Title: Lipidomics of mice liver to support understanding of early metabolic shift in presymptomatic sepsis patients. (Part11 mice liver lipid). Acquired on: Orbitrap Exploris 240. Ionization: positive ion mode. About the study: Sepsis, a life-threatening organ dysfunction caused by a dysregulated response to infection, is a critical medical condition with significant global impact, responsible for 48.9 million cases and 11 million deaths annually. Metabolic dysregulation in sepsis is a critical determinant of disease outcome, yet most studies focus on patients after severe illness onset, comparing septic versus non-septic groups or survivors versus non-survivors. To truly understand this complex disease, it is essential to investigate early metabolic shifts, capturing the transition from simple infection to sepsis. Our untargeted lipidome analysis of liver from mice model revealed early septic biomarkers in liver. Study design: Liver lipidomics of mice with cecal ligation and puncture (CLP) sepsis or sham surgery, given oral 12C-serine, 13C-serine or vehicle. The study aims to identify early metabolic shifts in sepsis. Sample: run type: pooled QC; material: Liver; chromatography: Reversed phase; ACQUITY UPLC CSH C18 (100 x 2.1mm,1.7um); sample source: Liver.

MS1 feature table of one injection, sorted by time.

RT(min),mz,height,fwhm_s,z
6.66,282.905,3.8e5,8,-
6.67,371.241,5.6e5,8,1
6.67,578.478,4.4e5,5,-
6.67,748.185,4.1e5,5,-
6.68,1000.268,2.8e6,8,1
6.68,746.186,5.0e5,4,-
6.68,1030.299,3.7e5,3,-
6.71,725.557,2.8e6,5,1
6.71,962.530,1.1e6,14,-
6.71,865.231,1.0e6,4,1
6.72,845.528,5.6e6,11,-
6.72,897.544,9.3e5,12,-
6.72,880.494,4.7e5,3,-
6.73,837.200,5.0e6,7,-
6.73,714.506,2.7e6,14,1
6.73,864.228,9.3e5,5,-
6.74,839.197,1.9e6,8,1
6.74,1263.320,1.2e6,9,-
6.74,802.162,1.2e6,6,1
6.74,893.189,9.6e5,6,1
6.75,1228.826,3.7e6,7,-
6.75,818.058,3.2e6,9,1
6.75,1230.330,1.3e6,6,2
6.75,521.225,1.1e6,4,-
6.75,1269.818,1.0e6,8,-
6.75,522.224,7.7e5,5,-
6.75,1244.831,6.4e5,8,-
6.76,825.544,4.4e6,9,1
6.76,1220.338,3.3e6,6,2
6.76,640.232,3.2e6,8,1
6.76,201.639,1.9e6,6,-
6.76,520.225,1.7e6,6,-
6.76,227.449,9.3e5,6,-
6.76,864.622,8.9e5,11,-
6.76,1293.305,8.6e5,9,-
6.77,838.197,3.8e6,8,-
6.77,890.523,3.2e6,11,-
6.77,201.768,1.1e6,7,-
6.77,801.162,1.0e6,6,-
6.77,879.656,9.7e5,10,-
6.77,1364.589,9.6e5,5,-
6.78,203.086,3.0e6,8,-
6.78,201.646,3.0e6,8,2
6.78,1228.322,2.9e6,7,1
6.78,928.591,1.7e6,8,1
6.78,1262.318,1.2e6,9,-
6.78,1364.258,1.1e6,7,-
6.78,762.503,8.9e5,8,-
6.79,817.557,2.6e6,8,-
6.79,1229.828,2.2e6,7,1
6.79,422.762,2.1e6,10,2
6.79,859.538,1.2e6,8,2
6.79,847.533,1.1e6,9,-
6.80,826.044,5.7e6,7,1
6.80,818.560,2.4e6,7,-
6.80,891.524,1.6e6,12,-
6.80,1278.323,6.9e5,3,2
6.80,926.521,6.9e5,5,-
6.81,829.054,2.4e6,10,-
6.81,1262.820,1.9e6,8,-
6.81,1270.811,1.1e6,8,-
6.81,894.536,8.4e5,4,-
6.81,758.562,4.8e5,3,-
6.82,911.218,2.6e6,16,-
6.82,896.539,2.0e6,6,-
6.83,706.539,4.5e6,7,1
6.83,846.531,2.6e6,11,-
6.83,1254.329,1.5e6,4,2
6.83,958.512,9.6e5,13,-
6.83,893.532,6.8e5,3,2
6.86,990.524,8.7e5,6,1
6.86,628.194,8.2e5,38,-
6.86,927.521,6.1e5,3,-
6.86,964.532,5.0e5,5,1
6.86,728.522,3.8e5,9,-
6.87,812.323,3.2e6,7,1
6.87,910.218,2.7e6,17,-
6.87,968.259,2.1e6,7,1
6.87,919.151,5.6e5,5,1
6.87,918.149,5.1e5,5,-
6.87,917.146,5.1e5,5,-
6.88,940.228,3.3e6,6,1
6.88,933.126,7.8e5,6,-
6.88,730.244,7.6e5,22,-
6.88,934.125,7.5e5,5,1
6.88,1077.286,5.2e5,14,1
6.89,954.244,1.0e6,7,1
6.89,360.362,5.3e5,26,-
6.90,1164.138,1.2e6,7,1
6.90,1192.167,3.8e5,7,1
6.91,626.215,4.0e5,11,1
6.92,951.179,3.7e5,11,-
6.93,760.201,2.7e6,7,1
6.93,788.232,4.9e5,7,-
6.93,789.234,4.3e5,7,1
6.93,686.184,4.0e5,18,-
6.94,776.579,3.6e5,7,-
6.95,1000.268,1.5e6,8,1
6.95,917.540,5.5e5,8,1
6.95,938.252,4.7e5,8,1
6.97,738.647,4.4e6,8,1
6.97,986.216,3.7e6,12,1
6.97,1043.278,8.7e5,11,1
6.97,966.280,4.8e5,9,1
6.97,790.538,4.1e5,8,-
6.97,893.191,3.7e5,7,1
6.98,875.180,6.6e5,6,1
6.98,922.556,5.9e5,8,1
6.98,765.526,4.1e5,8,-
6.99,870.541,2.6e6,7,1
6.99,1074.286,9.1e5,12,1
6.99,916.537,7.9e5,10,-
6.99,984.527,5.5e5,9,1
6.99,435.770,5.1e5,8,2
6.99,874.491,4.5e5,9,-
6.99,1016.541,4.1e5,7,1
6.99,890.638,3.6e5,7,1
7.00,858.526,9.2e5,8,1
7.00,1042.277,8.9e5,10,-
7.00,1014.246,8.0e5,14,1
7.00,833.505,4.9e5,9,-
7.01,792.593,7.1e5,7,-
7.01,371.241,4.5e5,16,-
7.02,988.548,4.8e5,8,-
7.03,879.284,1.3e6,24,1
7.03,752.522,4.9e5,8,1
7.04,687.220,3.0e6,9,-
7.04,688.218,2.2e6,10,1
7.04,804.266,5.7e5,13,1
7.04,858.598,5.0e5,7,1
7.04,822.168,3.8e5,7,-
7.05,686.219,4.1e6,10,-
7.05,907.313,8.4e5,16,-
7.05,714.507,5.8e5,7,1
7.06,748.184,5.4e5,10,1
7.06,893.302,3.9e5,18,-
7.07,896.164,3.7e5,8,-
7.09,897.166,4.0e5,5,-
7.10,1061.232,7.0e5,9,1
7.11,1060.232,5.0e5,7,-
7.11,970.185,4.1e5,5,1
7.12,746.189,1.7e6,11,-
7.12,225.043,4.3e5,8,-
7.13,445.120,1.1e6,7,1
7.13,780.230,5.8e5,13,-
7.14,765.192,2.0e6,7,1
7.14,651.145,7.7e5,6,1
7.14,908.315,7.6e5,13,-
7.14,684.204,5.6e5,7,-
7.14,372.102,5.2e5,9,-
7.15,429.089,2.0e6,7,1
7.15,745.192,1.8e6,7,-
7.15,355.070,1.6e6,8,1
7.15,359.029,1.5e6,7,-
7.15,771.274,1.4e6,6,-
7.15,758.277,1.2e6,7,1
7.15,785.285,9.2e5,7,-
7.15,297.083,6.1e5,7,-
7.15,268.979,4.9e5,7,-
7.16,800.322,5.8e6,7,1
7.16,786.310,4.1e6,8,1
7.16,864.231,1.8e6,5,1
7.16,770.277,9.0e5,6,-
7.16,729.235,5.0e5,7,-
7.16,751.212,4.2e5,6,-
7.17,749.215,5.8e5,6,-
7.18,836.199,3.2e6,10,1
7.18,754.534,2.6e6,6,1
7.18,299.062,1.1e6,9,-
7.18,818.278,9.9e5,5,-
7.18,892.260,8.3e5,4,-
7.18,285.010,4.5e5,7,-
7.18,360.029,4.4e5,7,-
7.20,909.544,3.2e6,7,1
7.20,925.515,1.4e6,5,1
7.20,816.264,1.2e6,6,-
7.21,792.551,2.3e6,7,-
7.21,910.218,1.5e6,5,3
7.21,906.318,1.0e6,6,-
7.22,224.128,1.1e6,62,-
7.23,932.622,1.3e6,7,-
7.24,930.608,2.3e6,9,-
7.24,793.562,2.1e6,12,2
7.24,911.220,1.3e6,6,1
7.25,740.523,1.2e6,10,-
7.26,203.086,3.6e6,9,-
7.26,1000.267,1.5e6,9,-
7.26,410.762,1.0e6,11,-
7.27,1001.265,1.8e6,6,-
7.27,227.449,1.2e6,10,-
7.28,411.264,9.9e5,9,-
7.29,624.508,1.3e6,5,-
7.30,782.718,3.2e6,8,-
7.30,862.289,1.9e6,9,-
7.30,801.544,1.8e6,8,2
7.30,931.610,1.4e6,10,-
7.30,728.523,8.4e5,8,-
7.30,793.517,8.0e5,9,-
7.31,786.504,5.7e6,10,1
7.31,792.519,2.4e6,9,2
7.31,623.502,1.8e6,6,-
7.31,1184.841,1.7e6,9,-
7.31,704.525,1.6e6,12,-
7.33,821.530,3.8e6,14,-
7.33,802.474,2.0e6,10,1
7.34,837.611,2.0e6,9,1
7.34,863.291,1.6e6,6,1
7.34,866.526,1.3e6,7,-
7.34,805.051,9.3e5,6,-
7.34,855.661,8.7e5,11,-
7.36,818.569,1.2e6,7,1
7.36,756.554,8.4e5,4,-
7.37,822.526,1.7e6,14,-
7.37,703.214,9.5e5,10,-
7.37,817.558,6.9e5,7,2
7.37,988.217,5.9e5,5,-
7.37,445.120,4.0e5,7,-
7.38,872.539,9.2e5,5,-
7.38,889.527,5.1e5,5,-
7.39,807.070,4.8e5,5,-
7.39,966.529,4.5e5,4,-
7.39,1062.223,4.4e5,7,1
7.40,984.236,4.5e5,4,1
7.40,892.300,4.4e5,5,-
7.41,898.554,5.2e5,5,-
7.41,878.287,5.2e5,5,-
7.41,300.145,4.5e5,8,-
7.41,815.053,4.0e5,5,-
7.42,224.128,9.6e5,14,-
7.42,907.315,7.3e5,7,-
7.42,986.223,7.0e5,7,-
7.42,906.314,6.8e5,7,-
7.42,371.240,4.4e5,4,-
7.46,857.185,5.1e6,6,-
7.46,858.185,4.5e6,5,1
7.46,788.233,1.6e6,7,-
7.46,866.236,1.4e6,5,-
7.46,299.062,5.2e5,6,-
7.46,960.526,3.8e5,4,-
7.47,873.160,5.3e6,5,1
7.47,689.216,1.1e6,8,-
7.47,893.260,8.3e5,4,-
7.47,868.239,6.7e5,3,-
7.47,893.542,6.0e5,5,-
7.47,355.070,5.4e5,6,-
7.48,846.541,3.2e6,9,1
7.48,705.591,3.2e6,8,1
7.48,864.228,1.6e6,7,-
7.48,865.231,1.5e6,6,-
7.48,828.488,6.2e5,3,-
7.48,863.625,4.9e5,3,-
7.49,687.218,4.3e6,8,-
7.49,878.243,3.6e6,5,1
7.49,790.232,1.1e6,5,1
7.49,371.101,1.1e6,10,-
7.49,841.199,8.8e5,4,-
7.49,727.143,6.9e5,5,-
7.50,688.216,3.2e6,8,-
7.50,834.219,1.2e6,5,1
7.50,801.163,1.0e6,4,-
7.50,518.492,7.4e5,4,-
7.50,892.257,6.9e5,3,-
7.50,202.149,5.6e5,6,-
7.51,798.529,1.5e6,5,-
7.52,766.562,2.8e6,7,-
7.53,700.576,1.9e6,5,-
7.53,780.515,5.8e5,4,-
7.54,880.589,2.9e6,7,-
7.56,1149.345,4.6e6,8,2
7.58,1159.336,2.7e6,9,-
7.58,227.451,1.3e6,11,-
7.59,777.540,5.3e6,11,1
7.59,203.086,4.7e6,10,-
7.59,227.449,1.4e6,4,-
7.60,398.762,2.4e6,9,-
7.60,831.655,1.1e6,7,-
7.61,790.577,2.6e6,3,-
7.61,686.180,1.3e6,7,-
7.62,778.048,5.5e6,9,2
7.62,1156.322,4.0e6,6,2
7.63,1148.337,5.1e6,8,2
7.63,835.604,3.9e6,12,-
7.63,811.538,1.9e6,5,2
7.63,758.222,1.7e6,6,-
7.63,759.222,1.3e6,5,-
7.64,769.555,4.4e6,9,2
7.64,1159.829,3.1e6,8,2
7.64,725.166,1.3e6,5,-
7.64,862.285,8.1e5,5,-
7.65,842.521,3.1e6,13,1
7.65,1182.829,2.3e6,5,2
7.65,742.153,8.6e5,6,-
7.66,781.055,2.6e6,10,-
7.66,802.245,2.1e6,6,-
7.66,1190.824,1.8e6,7,2
7.66,732.555,1.2e6,14,1
7.66,690.509,8.7e5,8,-
7.66,628.193,7.8e5,18,-
7.67,818.277,3.6e6,8,1
7.67,848.542,2.1e6,6,1
7.68,797.161,2.4e6,6,1
7.68,745.259,2.3e6,10,-
7.68,782.187,1.7e6,6,1
7.68,914.527,1.2e6,7,1
7.68,1184.338,7.9e5,3,-
7.68,845.528,7.1e5,3,-
7.69,781.187,2.1e6,6,-
7.69,747.258,9.4e5,7,-
7.69,804.554,7.7e5,16,-
7.71,1195.837,7.2e5,5,2
7.71,791.054,6.9e5,7,-
7.71,794.061,5.9e5,10,-
7.71,832.297,5.6e5,6,-
7.71,668.175,5.2e5,3,-
7.71,768.553,5.2e5,6,-
7.75,1000.270,7.9e5,7,1
7.75,783.070,6.4e5,7,-
7.75,878.281,5.3e5,4,-
7.76,874.557,9.5e5,8,1
7.76,1075.288,6.6e5,10,1
7.76,940.545,6.6e5,8,-
7.76,906.310,6.5e5,7,-
7.76,1074.286,6.1e5,10,-
7.76,1208.846,5.1e5,3,2
7.77,907.318,6.2e5,8,-
7.77,717.589,5.8e5,10,-
7.77,721.163,3.9e5,8,-
7.78,687.218,2.2e6,10,1
7.78,742.281,1.6e6,7,1
7.78,788.544,9.1e5,8,1
7.78,873.162,7.8e5,10,-
7.78,722.164,5.4e5,7,-
7.78,715.253,4.0e5,7,-
7.79,411.769,7.7e5,7,-
7.79,723.160,4.3e5,5,-
7.80,593.159,1.8e6,8,-
7.80,896.274,9.7e5,8,-
7.80,223.064,7.7e5,7,-
7.80,987.221,7.3e5,15,-
7.80,837.611,6.9e5,9,-
7.80,804.062,3.8e5,8,-
7.80,557.457,3.7e5,8,-
7.80,796.572,3.7e5,8,-
7.80,1498.082,3.6e5,6,-
7.81,894.276,1.1e6,8,-
7.81,807.068,7.7e5,10,-
7.81,875.159,6.9e5,10,-
7.81,824.472,6.9e5,10,1
7.81,714.250,4.8e5,10,-
7.81,359.028,4.7e5,5,-
7.81,816.592,4.3e5,10,-
7.81,985.235,3.9e5,13,-
7.82,816.553,1.3e6,7,1
7.82,594.158,1.2e6,8,-
7.82,595.158,8.6e5,5,1
7.82,830.566,8.1e5,16,1
7.82,842.567,8.1e5,11,1
7.82,782.030,7.8e5,9,-
7.82,857.186,6.7e5,10,-
7.82,779.476,6.6e5,7,-
7.82,858.185,6.4e5,10,1
7.82,891.546,5.9e5,11,1
7.82,856.584,5.7e5,10,-
7.82,874.161,5.4e5,9,-
7.82,968.540,5.2e5,12,-
7.84,908.294,2.3e6,9,1
7.84,813.610,1.4e6,7,1
7.84,868.539,1.3e6,13,1
7.84,913.197,1.0e6,8,1
7.84,817.194,9.5e5,6,-
7.84,818.193,8.1e5,6,1
7.85,1480.038,4.2e6,6,1
7.85,880.261,4.1e6,8,1
7.85,795.573,1.0e6,8,2
7.85,794.568,6.7e5,12,-
7.85,941.228,6.6e5,5,-
7.85,360.363,6.4e5,17,-
7.85,759.999,5.8e5,4,-
7.85,825.547,5.8e5,11,-
7.85,897.273,5.5e5,10,-
7.85,1151.787,4.8e5,4,-
7.85,872.553,3.6e5,5,-
7.86,762.504,5.4e6,9,1
7.86,778.472,1.4e6,8,-
7.86,895.277,8.1e5,10,-
7.86,838.197,6.9e5,10,-
7.87,912.200,1.2e6,9,-
7.87,224.128,1.1e6,16,-
7.87,789.598,5.8e5,8,-
7.87,742.573,3.6e5,6,-
7.88,720.553,2.3e6,8,1
7.89,300.144,4.4e5,15,-
7.89,842.636,4.0e5,6,-
7.89,746.570,4.0e5,4,-
7.90,988.214,8.4e5,9,1
7.90,846.457,6.4e5,10,-
7.91,388.394,9.8e5,20,-
7.91,371.240,5.3e5,4,-
7.91,847.603,5.1e5,3,-
7.92,793.592,9.1e5,5,-
